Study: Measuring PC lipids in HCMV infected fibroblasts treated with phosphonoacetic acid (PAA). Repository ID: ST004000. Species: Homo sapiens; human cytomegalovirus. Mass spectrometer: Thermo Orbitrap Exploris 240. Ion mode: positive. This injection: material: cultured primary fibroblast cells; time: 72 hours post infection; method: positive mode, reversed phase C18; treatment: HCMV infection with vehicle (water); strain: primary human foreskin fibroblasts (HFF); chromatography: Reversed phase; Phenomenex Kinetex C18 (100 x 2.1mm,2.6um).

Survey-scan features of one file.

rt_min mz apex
7.52 1542.1467 2.0e6
7.52 1532.1638 1.8e6
7.52 1151.3617 9.5e5
7.53 760.5847 1.1e9
7.53 1520.1624 3.1e7
7.53 726.5018 1.8e6
7.53 1478.1526 1.6e6
7.53 847.6879 1.4e6
7.53 1534.1100 1.4e6
7.53 861.7055 1.3e6
7.53 743.5779 1.2e6
7.53 1493.1376 1.0e6
7.53 625.6437 9.0e5
7.55 744.5538 9.6e7
7.55 1504.1287 9.7e6
7.55 766.5359 5.8e6
7.55 1488.0997 3.4e6
7.55 804.6217 2.9e6
7.55 1526.1143 2.8e6
7.55 820.6418 1.9e6
7.55 625.3814 1.0e6
7.57 768.5892 1.3e7
7.57 792.5538 1.1e7
7.57 798.5407 3.9e6
7.57 706.5737 2.0e6
7.57 603.5349 1.9e6
7.58 748.5853 8.0e6
7.58 540.5346 3.6e6
7.58 1552.1277 2.4e6
7.58 1550.1169 1.2e6
7.60 744.5896 1.3e7
7.60 1546.1778 1.2e7
7.60 1528.1260 5.8e6
7.60 793.5930 2.6e6
7.60 1570.1765 2.2e6
7.60 1513.1034 1.7e6
7.60 1535.0896 1.3e6
7.60 1568.1609 9.7e5
7.61 768.5536 6.4e7
7.61 798.6011 5.0e6
7.61 790.5339 4.3e6
7.61 1554.1444 3.8e6
7.61 818.6069 2.9e6
7.61 806.5092 1.2e6
7.61 1537.1041 1.1e6
7.63 786.6004 4.7e8
7.63 504.3083 2.5e6
7.63 842.5903 1.4e6
7.63 1596.1931 1.1e6
7.63 1576.1304 9.6e5
7.65 1572.1926 5.6e6
7.65 480.3084 2.8e6
7.66 268.2998 6.5e6
7.66 732.5896 3.8e6
7.66 785.0853 1.3e6
7.66 1569.1657 1.0e6
7.66 918.5418 1.0e6
7.68 794.6053 1.4e7
7.68 824.5566 2.9e6
7.68 1108.7715 2.4e6
7.68 944.5566 1.5e6
7.68 563.4666 1.3e6
7.68 796.0775 1.2e6
7.68 860.6165 1.0e6
7.69 810.6005 3.3e7
7.69 794.5694 5.8e6
7.69 1130.7528 1.8e6
7.71 537.5351 2.5e7
7.71 624.6399 1.5e7
7.71 596.6087 4.9e6
7.71 610.6243 3.7e6
7.71 748.5250 1.7e6
7.72 638.6556 2.4e7
7.72 726.5431 1.4e7
7.72 610.1840 1.1e7
7.72 1488.1356 1.3e6
7.74 702.5430 3.0e7
7.74 1134.7866 9.4e6
7.74 1156.7682 6.9e6
7.74 724.5249 3.5e6
7.74 1172.7425 1.4e6
7.74 809.6523 1.4e6
7.74 756.6340 8.9e5
7.76 830.6381 1.3e6
7.79 753.5622 7.6e6
7.79 1194.8166 1.9e6
7.79 797.6519 1.0e6
7.80 774.6006 2.5e7
7.80 836.6162 8.1e6
7.80 502.2927 1.3e6
7.80 825.6193 1.1e6
7.80 720.5542 9.8e5
7.82 759.6366 3.0e6
7.82 782.6497 1.4e6
7.84 728.5588 1.1e7
7.84 776.5597 4.0e6
7.84 795.5729 2.2e6
7.84 750.5383 1.5e6
7.84 758.6050 1.1e6
7.85 740.5587 1.5e6
7.88 752.5589 1.6e7
7.88 824.6158 1.8e6
7.88 1339.8819 1.4e6
7.90 770.5692 3.0e7
7.90 720.5901 1.5e7
7.90 566.5506 3.4e6
7.90 792.5511 3.2e6
7.90 548.5398 2.9e6
7.90 1361.8641 2.5e6
7.90 820.6210 2.0e6
7.90 946.7187 1.6e6
7.90 833.6749 1.5e6
7.90 862.6314 1.2e6
7.90 968.7008 1.0e6
7.90 1498.1174 1.0e6
7.90 667.6705 1.0e6
7.92 746.5695 9.5e7
7.92 812.6162 3.2e7
7.92 785.6529 1.2e7
7.92 800.6161 1.1e7
7.92 770.6052 9.1e6
7.92 768.5515 8.4e6
7.92 745.5934 5.5e6
7.92 1492.1293 3.7e6
7.92 1516.1260 3.0e6
7.92 847.6900 2.6e6
7.92 1514.1109 1.8e6
7.92 1538.1086 1.5e6
7.92 605.5497 1.4e6
7.92 784.5256 1.1e6
7.93 808.6663 3.0e6
7.93 790.5325 1.1e6
7.95 972.7340 5.3e6
7.95 994.7162 3.8e6
7.95 830.6465 1.6e6
7.96 746.6053 6.7e7
7.96 796.5846 8.6e6
7.96 778.5745 4.4e6
7.96 763.6039 3.6e6
7.96 716.5590 1.4e6
7.96 800.5583 9.1e5
7.98 818.5661 1.4e6
7.99 811.6684 2.0e7
7.99 772.5850 8.9e6
8.04 946.5729 2.5e6
8.04 833.6502 2.2e6
8.04 796.6656 1.1e6
8.06 788.6160 2.1e8
8.06 772.6212 1.4e7
8.06 810.5985 1.3e7
8.06 796.6208 8.8e6
8.06 838.6319 6.9e6
8.06 826.5727 2.0e6
8.06 435.3216 1.2e6
8.06 734.6051 1.0e6
8.06 832.6542 1.0e6
8.07 754.5743 8.8e6
8.07 776.5570 2.0e6
8.07 584.5246 1.8e6
8.07 822.6356 1.3e6
8.07 826.6315 1.2e6
8.11 684.2027 1.3e7
8.12 1136.8023 6.7e6
8.12 1158.7840 6.1e6
8.14 814.6317 2.9e7
8.14 799.6683 4.9e6
8.15 1184.7998 1.3e6
8.17 778.5534 3.2e6
8.17 850.6090 2.1e6
8.17 1162.8187 1.4e6
8.17 701.4091 1.2e6
8.17 792.5677 8.9e5
8.19 764.5738 2.0e8
8.19 750.5583 1.5e8
8.19 663.4533 8.8e7
8.19 722.5270 3.6e7
8.19 736.5427 2.8e7
8.19 680.4800 2.7e7
8.19 730.5742 8.0e6
8.19 1342.9262 6.8e6
8.19 778.5897 4.9e6
8.19 707.4908 4.0e6
8.19 685.4352 3.8e6
8.19 1413.0038 3.2e6
8.19 1427.0217 1.7e6
8.19 864.6225 1.6e6
8.19 1070.7568 1.5e6
8.19 1385.9770 1.3e6
8.19 694.7189 1.2e6
8.19 1398.9879 1.2e6
8.19 878.6417 1.1e6
8.19 804.6042 1.0e6
8.19 680.7029 1.0e6
8.19 1075.7125 9.4e5
8.20 784.6656 6.6e6
8.20 806.6479 5.6e6
8.20 593.5974 1.5e6
8.20 760.6196 1.1e6
8.20 1228.0126 1.1e6
8.20 843.7386 9.1e5
8.22 565.5664 2.3e7
8.22 666.6868 2.0e7
8.22 652.6712 1.3e7
8.22 624.6400 4.5e6
8.22 638.6558 3.5e6
8.22 781.5938 2.3e6
8.22 802.5708 1.2e6
8.22 610.5401 1.2e6
8.22 885.7850 1.1e6
8.25 810.6816 2.2e7
8.25 832.6634 1.5e7
8.25 798.6002 4.6e6
8.25 911.8019 4.0e6
8.25 869.7549 3.3e6
8.25 848.6377 2.6e6
8.25 792.6705 2.5e6
8.25 883.7708 2.1e6
8.25 897.7861 1.8e6
8.25 1642.3373 1.1e6
8.25 820.5827 1.1e6
8.28 864.6503 9.1e5
8.30 756.5900 2.7e6
8.33 787.6686 1.3e7
8.33 974.7499 5.1e6
8.33 996.7318 3.8e6
8.33 802.6317 1.9e6
8.34 798.6364 2.6e6
8.34 774.6007 2.3e6
8.34 809.6501 1.5e6
8.36 813.6842 6.9e7
8.36 851.6398 1.1e6
8.38 835.6661 8.7e6
8.38 840.6475 3.4e6
8.38 971.6408 1.4e6
8.38 594.5821 9.7e5
8.38 1000.7657 8.7e5
8.39 748.6213 3.0e6
8.41 812.6984 1.1e6
8.42 586.5404 1.6e6
8.42 798.6819 1.5e6
8.42 820.6629 1.2e6
8.42 628.5871 8.6e5
8.44 800.6167 2.0e6
8.44 670.6345 8.5e5
8.46 620.5976 2.5e6
8.46 602.5868 1.6e6
8.46 824.6515 9.6e5
8.47 774.6369 3.2e6
8.47 846.6791 9.3e5
8.47 824.6974 8.5e5
8.50 758.2217 8.7e6
8.50 782.6059 2.2e6
8.52 839.7001 1.6e6
8.54 612.5561 5.6e6
8.54 696.6499 2.3e6
8.54 654.6031 2.2e6
8.54 617.5114 2.1e6
8.54 668.6186 1.4e6
8.54 682.6345 1.1e6
8.55 577.5187 9.4e5
8.57 646.6131 1.1e7
8.57 628.6025 4.7e6
8.57 816.6476 3.1e6
8.57 747.7337 2.7e6
8.57 668.5952 2.1e6
8.57 801.6843 1.9e6
8.57 733.7180 1.7e6
8.57 429.2401 1.4e6
8.57 705.6867 1.2e6
8.57 719.7025 1.1e6
8.62 827.6997 1.1e6
8.63 812.6973 3.0e7
8.63 834.6791 2.1e7
8.63 913.8175 4.6e6
8.63 871.7708 4.0e6
8.63 794.6864 3.1e6
8.63 850.6530 2.8e6
8.63 638.5715 2.7e6
8.63 899.8018 2.5e6
8.63 885.7863 2.3e6
8.63 758.6058 1.8e6
8.63 722.6658 1.4e6
8.63 1646.3688 1.2e6
8.63 680.6188 1.1e6
8.63 800.6516 9.7e5
8.63 970.6537 9.7e5
8.68 593.5977 5.1e6
8.68 838.7132 4.5e6
8.68 694.7182 4.3e6
8.68 860.6948 3.8e6
8.68 680.7026 2.8e6
8.68 842.6632 2.6e6
8.68 634.6131 2.6e6
8.68 652.6712 1.3e6
8.68 616.6023 1.2e6
8.68 520.5087 1.2e6
8.70 662.5717 1.3e6
8.71 813.6837 2.5e6
8.78 836.6963 8.6e5
8.78 814.7137 8.4e5
8.81 802.6319 9.6e5
8.81 868.6790 8.4e5
8.83 815.6997 2.3e7
8.83 837.6814 3.5e6
8.83 973.6564 1.1e6
8.84 622.6130 6.7e6
8.84 604.6025 4.0e6
8.84 723.7336 2.4e6
8.84 644.5949 1.7e6
8.84 709.7174 1.1e6
8.84 695.7019 8.9e5
8.86 828.6474 1.4e6
8.87 832.2403 6.1e6
8.87 841.7155 2.8e6
8.89 686.5845 1.2e6
8.91 648.6286 3.3e7
8.91 630.6180 1.4e7
8.91 749.7493 9.5e6
8.91 670.6108 6.8e6
8.91 735.7336 5.3e6
8.91 721.7180 3.7e6
8.91 707.7023 3.3e6
8.91 692.6664 1.6e6
8.91 1318.2323 1.2e6
8.91 1060.8877 1.2e6
8.94 579.5343 9.8e5
9.00 640.5873 2.3e6
9.00 664.5872 9.7e5
9.02 674.6447 1.8e6
9.02 682.6343 1.3e6
9.02 724.6811 1.2e6
9.02 645.5428 1.1e6
9.07 862.7105 2.5e6
9.07 840.7287 2.1e6
9.07 650.6445 1.8e6
9.07 618.6180 1.1e6
9.08 636.6288 1.9e6
9.11 662.6444 1.1e6
9.15 870.6944 1.7e6
9.21 906.2591 4.2e6
9.24 830.6631 1.4e6
9.29 650.6443 2.2e7
9.29 632.6336 1.0e7
9.29 751.7649 6.6e6
9.29 672.6262 5.5e6
9.29 737.7493 3.7e6
9.29 709.7179 2.3e6
9.29 694.6819 1.2e6
9.29 688.6003 8.6e5
9.31 723.7336 2.6e6
9.31 1062.9030 1.0e6
9.34 676.6600 3.1e6
9.34 658.6494 1.3e6
9.34 698.6422 8.8e5
9.35 777.7806 1.0e6
9.39 642.6030 1.4e6
9.39 726.6970 1.2e6
9.39 647.5583 1.1e6
9.40 607.5657 1.6e6
9.40 684.6499 1.2e6
9.45 652.6586 1.1e6
9.53 980.2778 3.7e6
9.56 803.5431 1.1e6
9.63 872.7100 9.4e5
9.71 898.7257 1.5e6
9.76 678.6757 1.1e6
9.84 1055.2975 3.7e6
9.84 1054.2967 3.1e6
9.90 647.4585 8.8e5
10.14 1128.3153 3.0e6
10.45 1202.3337 2.5e6
10.58 1447.0365 9.1e5
10.74 1276.3530 2.0e6
11.01 1351.3725 2.3e6
11.01 1350.3718 1.6e6
11.25 880.7175 8.4e6
11.25 964.8112 2.8e6
11.25 922.7644 2.7e6
11.25 950.7956 2.6e6
11.25 936.7798 1.9e6
11.25 863.6908 1.0e6
11.25 907.7284 1.0e6
11.25 885.6730 8.8e5
11.28 1424.3907 1.2e6
11.35 794.7232 1.2e6
11.48 820.7387 1.5e6
11.54 1498.4090 9.6e5
11.59 846.7546 9.2e5
11.70 796.7386 2.2e6
11.70 880.8321 1.0e6
11.70 838.7853 8.9e5
11.72 619.5422 9.5e5
11.73 714.6182 5.2e6
11.73 756.6653 2.0e6
11.73 798.7125 1.2e6
11.73 719.5735 1.1e6
11.73 770.6807 9.2e5
11.78 822.7543 6.3e6
11.78 906.8479 2.8e6
11.78 864.8012 2.3e6
